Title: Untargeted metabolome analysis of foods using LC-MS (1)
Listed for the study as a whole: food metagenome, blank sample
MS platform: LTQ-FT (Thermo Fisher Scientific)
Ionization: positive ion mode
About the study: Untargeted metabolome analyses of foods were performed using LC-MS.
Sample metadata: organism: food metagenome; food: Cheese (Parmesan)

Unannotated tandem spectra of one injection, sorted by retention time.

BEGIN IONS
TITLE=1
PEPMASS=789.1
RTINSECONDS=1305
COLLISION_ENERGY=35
475.6 100
626.3 26
649.2 56
687.4 48
END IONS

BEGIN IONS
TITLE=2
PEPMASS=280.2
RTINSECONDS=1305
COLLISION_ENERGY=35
120.0 5
132.9 7
151.0 17
205.0 2
235.2 100
262.2 18
263.1 73
END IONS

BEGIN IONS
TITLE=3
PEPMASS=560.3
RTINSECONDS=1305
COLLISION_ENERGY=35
215.4 9
282.1 9
340.3 14
399.4 8
442.2 18
459.5 30
471.2 45
489.2 26
495.1 76
543.3 100
END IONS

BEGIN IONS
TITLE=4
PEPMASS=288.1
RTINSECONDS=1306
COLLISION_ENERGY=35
156.0 100
229.4 2
242.0 24
270.1 49
271.1 3
END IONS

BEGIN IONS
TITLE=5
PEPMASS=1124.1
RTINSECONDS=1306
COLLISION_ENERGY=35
402.1 100
537.0 28
880.8 64
END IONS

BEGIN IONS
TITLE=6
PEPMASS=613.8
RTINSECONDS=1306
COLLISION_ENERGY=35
226.4 26
254.3 37
268.9 15
409.9 100
424.5 32
447.3 98
534.2 81
539.0 71
550.5 84
567.6 83
575.4 45
577.1 60
578.3 99
583.9 38
595.1 59
END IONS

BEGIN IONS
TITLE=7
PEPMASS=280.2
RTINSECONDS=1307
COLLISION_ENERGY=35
120.0 3
133.0 6
150.2 2
151.1 13
235.2 100
236.3 4
262.0 6
263.1 46
END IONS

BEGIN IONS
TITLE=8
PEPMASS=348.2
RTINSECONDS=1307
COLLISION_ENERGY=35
105.9 4
166.2 4
182.3 3
225.2 3
243.0 19
312.3 31
330.1 100
END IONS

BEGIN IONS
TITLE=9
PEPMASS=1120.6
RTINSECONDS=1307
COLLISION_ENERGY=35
553.9 56
598.3 47
816.1 75
990.0 100
1084.4 93
END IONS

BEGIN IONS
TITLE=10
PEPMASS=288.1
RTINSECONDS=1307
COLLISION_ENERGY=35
110.0 10
156.0 100
242.1 33
258.1 3
270.0 54
271.1 5
END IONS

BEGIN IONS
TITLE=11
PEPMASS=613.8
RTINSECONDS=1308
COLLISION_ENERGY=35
333.6 100
424.9 17
467.4 34
END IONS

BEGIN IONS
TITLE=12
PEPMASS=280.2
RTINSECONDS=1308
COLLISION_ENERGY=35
133.0 6
151.1 12
235.2 100
236.2 3
262.2 6
263.1 39
END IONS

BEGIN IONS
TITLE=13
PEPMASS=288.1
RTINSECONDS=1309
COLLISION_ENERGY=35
110.0 5
156.1 100
242.1 28
252.2 2
270.1 31
271.2 2
END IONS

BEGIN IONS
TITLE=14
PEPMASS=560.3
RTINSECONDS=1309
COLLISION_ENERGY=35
226.2 40
334.7 7
358.2 34
369.4 24
471.2 63
489.3 52
524.2 36
543.4 100
END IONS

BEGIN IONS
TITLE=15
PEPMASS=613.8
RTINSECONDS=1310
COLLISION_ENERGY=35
254.1 37
338.2 57
524.1 37
567.7 100
END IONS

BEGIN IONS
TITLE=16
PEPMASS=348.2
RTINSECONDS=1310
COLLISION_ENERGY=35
106.0 2
201.1 2
225.1 5
243.1 20
312.2 29
330.1 100
END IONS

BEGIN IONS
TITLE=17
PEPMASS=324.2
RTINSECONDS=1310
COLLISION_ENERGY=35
268.2 100
END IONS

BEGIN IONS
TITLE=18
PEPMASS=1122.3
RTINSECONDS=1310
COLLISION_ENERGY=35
390.5 57
552.0 29
603.1 41
990.1 100
1054.5 47
1070.0 25
END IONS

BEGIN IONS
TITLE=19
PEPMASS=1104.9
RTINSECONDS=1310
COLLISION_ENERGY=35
656.5 96
958.0 100
END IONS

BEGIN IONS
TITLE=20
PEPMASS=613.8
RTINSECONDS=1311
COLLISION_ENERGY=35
373.4 21
446.4 86
462.9 23
466.1 59
498.0 21
577.4 46
591.4 85
596.4 100
END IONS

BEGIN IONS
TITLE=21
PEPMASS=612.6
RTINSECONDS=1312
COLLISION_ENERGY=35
222.1 62
462.8 21
481.2 39
497.1 46
529.2 13
555.0 100
END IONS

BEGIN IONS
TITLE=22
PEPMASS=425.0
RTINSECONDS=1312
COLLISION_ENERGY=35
175.0 16
221.2 27
260.2 13
270.2 25
277.2 29
279.4 100
293.3 24
296.4 16
297.3 24
338.1 20
352.4 21
379.2 20
381.3 30
386.9 15
389.3 51
405.3 20
407.2 45
416.5 24
END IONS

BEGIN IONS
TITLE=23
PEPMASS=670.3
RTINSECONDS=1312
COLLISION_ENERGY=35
422.3 66
423.3 100
494.0 37
538.3 53
539.6 47
651.2 35
END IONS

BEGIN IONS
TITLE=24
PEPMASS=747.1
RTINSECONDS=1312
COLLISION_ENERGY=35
430.8 16
438.3 19
544.4 14
570.3 34
574.2 4
581.4 9
596.0 10
598.1 24
601.3 16
602.8 3
619.1 12
627.1 93
654.3 16
688.0 26
691.3 6
700.8 28
729.3 100
END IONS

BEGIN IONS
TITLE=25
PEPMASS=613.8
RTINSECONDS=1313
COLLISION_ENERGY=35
272.4 11
324.2 12
355.2 51
393.2 20
422.0 21
495.0 34
498.4 26
549.3 30
550.4 53
553.1 31
567.2 35
570.2 91
575.1 35
577.1 36
585.6 19
595.4 57
605.2 100
END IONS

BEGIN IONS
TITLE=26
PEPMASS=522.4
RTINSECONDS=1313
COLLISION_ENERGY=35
149.0 21
191.1 6
238.3 12
254.3 26
255.1 100
294.9 4
301.9 16
317.2 5
318.4 6
338.0 7
345.1 23
376.4 8
391.3 36
437.0 12
457.4 8
503.0 6
505.4 12
END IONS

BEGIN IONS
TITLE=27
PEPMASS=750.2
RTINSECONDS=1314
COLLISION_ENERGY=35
374.1 23
496.5 35
600.4 83
653.0 100
END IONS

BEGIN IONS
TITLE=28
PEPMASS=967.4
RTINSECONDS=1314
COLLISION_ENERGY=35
519.6 56
560.1 28
791.9 41
796.3 85
835.4 100
949.1 91
END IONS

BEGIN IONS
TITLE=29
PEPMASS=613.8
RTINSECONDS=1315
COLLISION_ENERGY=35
314.1 31
321.4 15
412.3 24
460.5 17
463.3 33
466.1 21
468.3 21
482.1 72
484.0 18
501.0 37
509.8 33
520.8 15
551.4 16
556.1 57
568.5 50
577.3 100
578.2 38
582.3 23
END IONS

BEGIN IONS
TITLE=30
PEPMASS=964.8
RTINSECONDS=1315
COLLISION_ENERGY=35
647.1 24
835.1 34
905.3 100
END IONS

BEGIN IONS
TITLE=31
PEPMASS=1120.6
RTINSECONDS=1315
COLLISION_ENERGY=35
553.7 100
END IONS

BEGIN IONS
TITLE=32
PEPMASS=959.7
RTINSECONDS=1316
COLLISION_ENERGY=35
495.1 100
672.4 76
861.4 31
924.2 66
END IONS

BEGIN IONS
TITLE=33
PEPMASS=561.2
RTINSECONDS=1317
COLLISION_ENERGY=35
340.3 36
351.2 4
358.6 3
440.4 4
453.2 8
460.2 17
471.5 21
489.4 28
501.5 3
543.3 100
545.1 6
END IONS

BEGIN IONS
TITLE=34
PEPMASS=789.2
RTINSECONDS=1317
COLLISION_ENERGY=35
348.0 12
660.1 14
691.8 100
END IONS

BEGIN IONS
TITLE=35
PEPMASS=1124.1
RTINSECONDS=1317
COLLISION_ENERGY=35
331.9 61
824.1 60
900.0 32
952.0 100
1017.9 77
1042.6 41
1052.4 44
1080.7 29
END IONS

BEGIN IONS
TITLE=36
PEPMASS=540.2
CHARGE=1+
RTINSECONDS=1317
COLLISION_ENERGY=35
204.9 8
289.3 6
313.0 5
318.2 19
319.2 19
320.3 8
336.2 9
378.3 5
408.4 7
410.9 7
412.5 6
414.1 7
420.4 6
429.1 5
431.2 6
450.0 6
521.3 28
522.2 100
END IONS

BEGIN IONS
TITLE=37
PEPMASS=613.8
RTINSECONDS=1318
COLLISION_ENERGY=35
289.3 57
393.2 65
400.3 20
442.1 100
448.3 50
464.1 84
516.5 64
547.5 11
567.6 78
597.2 18
END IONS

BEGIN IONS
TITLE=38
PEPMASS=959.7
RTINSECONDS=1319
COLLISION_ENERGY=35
843.7 34
892.7 100
END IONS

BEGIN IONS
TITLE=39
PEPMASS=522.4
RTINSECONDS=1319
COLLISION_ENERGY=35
196.3 11
222.7 11
254.2 100
255.1 33
262.2 19
264.1 7
280.6 8
353.3 13
388.7 11
391.1 84
401.4 9
434.9 18
470.4 33
479.0 29
485.9 28
486.6 7
491.9 15
510.9 27
END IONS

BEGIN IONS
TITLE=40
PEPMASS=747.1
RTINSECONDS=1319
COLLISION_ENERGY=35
453.1 64
543.5 17
581.3 57
689.4 17
708.9 100
END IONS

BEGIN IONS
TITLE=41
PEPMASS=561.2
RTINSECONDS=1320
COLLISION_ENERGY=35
226.2 4
244.2 7
340.2 30
341.1 4
358.3 8
413.6 4
429.5 4
430.6 11
432.2 4
453.1 14
460.4 16
461.3 9
471.3 21
472.4 5
489.3 4
525.9 21
543.2 100
544.6 7
END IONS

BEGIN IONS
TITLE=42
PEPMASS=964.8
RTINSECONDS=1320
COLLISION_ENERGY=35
322.1 66
868.2 100
END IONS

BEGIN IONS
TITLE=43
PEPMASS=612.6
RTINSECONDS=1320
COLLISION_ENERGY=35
196.9 8
292.1 27
310.3 14
331.9 29
368.2 14
416.4 21
443.7 24
465.3 34
467.0 6
481.2 21
503.8 26
537.2 82
554.3 100
563.4 26
575.9 27
577.6 7
594.1 18
END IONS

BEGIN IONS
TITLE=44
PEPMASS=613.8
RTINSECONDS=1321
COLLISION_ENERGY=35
365.4 21
386.6 52
481.4 61
483.0 30
484.2 74
500.7 33
523.7 38
534.4 27
549.7 26
550.4 55
553.2 88
567.5 100
568.3 57
569.7 28
575.7 32
577.3 82
596.3 82
597.2 21
END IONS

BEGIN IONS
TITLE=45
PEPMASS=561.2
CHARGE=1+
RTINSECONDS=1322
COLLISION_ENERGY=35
267.9 3
340.2 21
358.3 7
453.2 7
460.2 13
471.4 33
489.2 16
543.3 100
544.3 7
END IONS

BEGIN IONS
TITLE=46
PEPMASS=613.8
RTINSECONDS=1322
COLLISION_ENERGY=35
375.2 7
410.2 36
496.8 10
540.8 37
567.5 18
576.9 100
583.4 28
596.2 29
END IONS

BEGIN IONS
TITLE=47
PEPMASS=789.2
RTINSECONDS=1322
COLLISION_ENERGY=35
298.4 42
464.4 58
553.7 66
586.4 69
642.5 42
696.2 100
END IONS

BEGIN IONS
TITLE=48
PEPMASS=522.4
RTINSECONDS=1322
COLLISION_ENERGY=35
173.6 20
186.2 95
196.0 18
211.1 25
248.1 49
254.6 75
255.3 20
277.8 33
295.2 44
375.2 22
378.2 18
391.1 100
417.4 48
433.3 37
478.5 69
480.8 86
END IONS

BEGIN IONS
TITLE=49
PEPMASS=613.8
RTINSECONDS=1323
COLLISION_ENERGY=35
175.9 54
241.6 24
259.1 22
337.4 33
451.1 38
453.1 71
468.3 100
481.0 17
534.3 42
550.0 53
576.7 43
END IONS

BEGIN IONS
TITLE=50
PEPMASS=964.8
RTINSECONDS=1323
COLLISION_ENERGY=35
496.1 63
775.4 92
816.3 24
892.0 100
949.6 80
END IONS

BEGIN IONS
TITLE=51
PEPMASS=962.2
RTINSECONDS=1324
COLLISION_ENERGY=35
368.3 40
732.4 100
END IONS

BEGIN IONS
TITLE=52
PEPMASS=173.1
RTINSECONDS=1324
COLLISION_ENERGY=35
60.1 2
84.2 9
117.0 2
125.7 3
127.0 17
127.9 2
130.2 13
131.9 100
142.9 2
144.9 5
149.6 10
153.2 6
154.9 25
164.3 18
END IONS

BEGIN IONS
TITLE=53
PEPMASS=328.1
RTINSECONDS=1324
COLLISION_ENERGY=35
310.2 100
END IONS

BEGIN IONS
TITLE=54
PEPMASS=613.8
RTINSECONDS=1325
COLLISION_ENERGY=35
401.6 89
431.5 22
442.9 44
457.3 50
511.0 36
530.5 62
554.0 100
556.4 52
END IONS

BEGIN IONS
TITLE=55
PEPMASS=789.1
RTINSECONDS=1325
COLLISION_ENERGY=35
256.1 11
340.3 37
393.0 22
472.6 60
570.4 13
603.2 75
660.3 44
688.5 91
691.8 22
699.1 78
713.6 100
753.5 17
770.5 95
END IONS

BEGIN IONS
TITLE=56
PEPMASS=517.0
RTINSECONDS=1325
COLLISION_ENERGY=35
151.8 31
361.5 26
368.9 52
413.0 31
427.4 67
428.3 70
499.1 100
END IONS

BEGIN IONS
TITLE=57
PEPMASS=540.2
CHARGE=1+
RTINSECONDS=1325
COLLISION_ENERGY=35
318.0 21
319.1 28
335.3 4
336.1 4
337.0 5
342.0 2
386.9 5
392.3 4
403.1 3
414.2 3
432.3 4
451.6 3
482.1 2
497.7 12
504.2 3
521.3 50
522.1 100
523.3 4
END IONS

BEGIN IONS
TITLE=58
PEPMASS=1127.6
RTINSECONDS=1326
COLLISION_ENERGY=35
938.9 19
1083.7 100
END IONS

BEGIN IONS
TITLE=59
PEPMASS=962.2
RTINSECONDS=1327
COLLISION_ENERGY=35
338.5 16
349.0 32
374.8 49
555.2 82
701.4 68
770.0 18
823.4 15
843.0 100
846.6 39
944.6 53
END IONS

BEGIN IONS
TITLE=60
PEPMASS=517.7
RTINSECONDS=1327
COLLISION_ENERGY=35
250.2 18
317.4 54
367.4 13
370.3 11
376.3 11
382.1 15
388.5 18
389.6 56
402.3 47
403.4 19
425.1 24
427.5 13
471.3 16
479.0 24
486.3 36
499.1 100
500.7 37
509.3 43
END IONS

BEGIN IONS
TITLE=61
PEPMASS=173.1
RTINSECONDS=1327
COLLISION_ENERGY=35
89.0 2
112.5 5
116.0 13
116.8 4
126.1 4
127.0 3
131.0 4
131.9 100
142.9 4
145.1 2
153.9 4
154.9 31
156.0 7
164.0 6
164.6 7
END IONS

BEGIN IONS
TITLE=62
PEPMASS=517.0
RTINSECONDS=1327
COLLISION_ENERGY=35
302.2 40
333.2 58
334.3 39
342.2 24
355.2 30
356.4 48
364.3 27
369.3 44
370.1 24
387.4 77
402.0 24
427.2 80
428.3 54
481.2 36
498.4 100
499.2 69
500.4 81
508.1 37
END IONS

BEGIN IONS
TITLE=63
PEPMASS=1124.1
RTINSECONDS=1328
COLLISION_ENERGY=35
391.1 5
610.8 12
831.1 13
900.9 100
END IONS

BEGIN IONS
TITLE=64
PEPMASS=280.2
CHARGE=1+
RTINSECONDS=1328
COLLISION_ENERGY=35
151.1 15
235.2 100
236.2 2
262.1 2
263.0 8
END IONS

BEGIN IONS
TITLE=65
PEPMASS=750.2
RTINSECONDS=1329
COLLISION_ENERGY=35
236.6 50
497.5 33
558.6 18
581.0 26
610.2 24
619.3 24
633.6 52
639.1 54
652.7 52
660.2 60
701.4 100
732.6 46
END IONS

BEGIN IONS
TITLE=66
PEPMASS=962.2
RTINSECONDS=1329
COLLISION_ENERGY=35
554.6 43
609.0 21
702.7 39
758.9 100
846.7 25
END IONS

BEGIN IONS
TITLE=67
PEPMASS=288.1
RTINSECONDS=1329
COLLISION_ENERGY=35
110.1 13
156.0 100
240.1 2
242.2 24
270.1 40
271.1 5
279.2 4
END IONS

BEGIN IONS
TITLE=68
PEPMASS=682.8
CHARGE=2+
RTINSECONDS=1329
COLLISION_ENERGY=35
480.0 21
518.9 26
534.0 51
554.3 12
563.4 18
564.3 12
572.4 100
573.0 58
581.7 33
665.6 21
674.0 68
674.7 11
958.7 85
959.7 25
1143.6 69
1144.7 44
1161.9 32
1162.8 9
END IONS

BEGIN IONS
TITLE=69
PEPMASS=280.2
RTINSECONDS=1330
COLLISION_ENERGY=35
151.0 14
235.2 100
236.3 3
262.1 2
263.1 6
END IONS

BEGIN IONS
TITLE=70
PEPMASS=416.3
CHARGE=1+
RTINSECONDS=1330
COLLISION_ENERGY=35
157.1 10
173.1 3
208.0 9
227.2 5
241.2 20
243.3 3
244.1 3
252.2 11
269.5 10
286.2 53
287.4 16
304.4 43
305.3 5
358.3 31
360.1 5
381.5 15
400.3 100
408.4 35
END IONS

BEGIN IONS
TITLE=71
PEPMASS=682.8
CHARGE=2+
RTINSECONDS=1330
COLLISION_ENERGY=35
221.8 8
510.4 10
519.0 9
525.5 12
533.9 51
554.6 6
563.2 15
572.5 100
581.8 10
645.9 9
659.6 8
665.4 54
673.9 18
816.7 12
830.2 14
958.6 34
959.6 12
1143.7 36
END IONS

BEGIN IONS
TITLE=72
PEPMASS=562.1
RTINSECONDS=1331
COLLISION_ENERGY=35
249.9 4
340.2 19
341.2 5
358.2 9
453.2 16
460.3 6
471.2 14
472.3 3
473.3 7
489.3 20
490.4 6
501.4 4
543.3 100
544.4 22
END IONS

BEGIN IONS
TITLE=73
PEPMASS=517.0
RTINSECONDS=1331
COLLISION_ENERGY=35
266.1 82
452.3 100
455.0 86
477.5 46
486.3 58
499.5 29
END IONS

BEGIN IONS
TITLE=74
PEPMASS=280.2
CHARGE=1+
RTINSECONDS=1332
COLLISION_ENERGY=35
151.1 15
235.2 100
236.2 3
262.1 2
263.1 7
END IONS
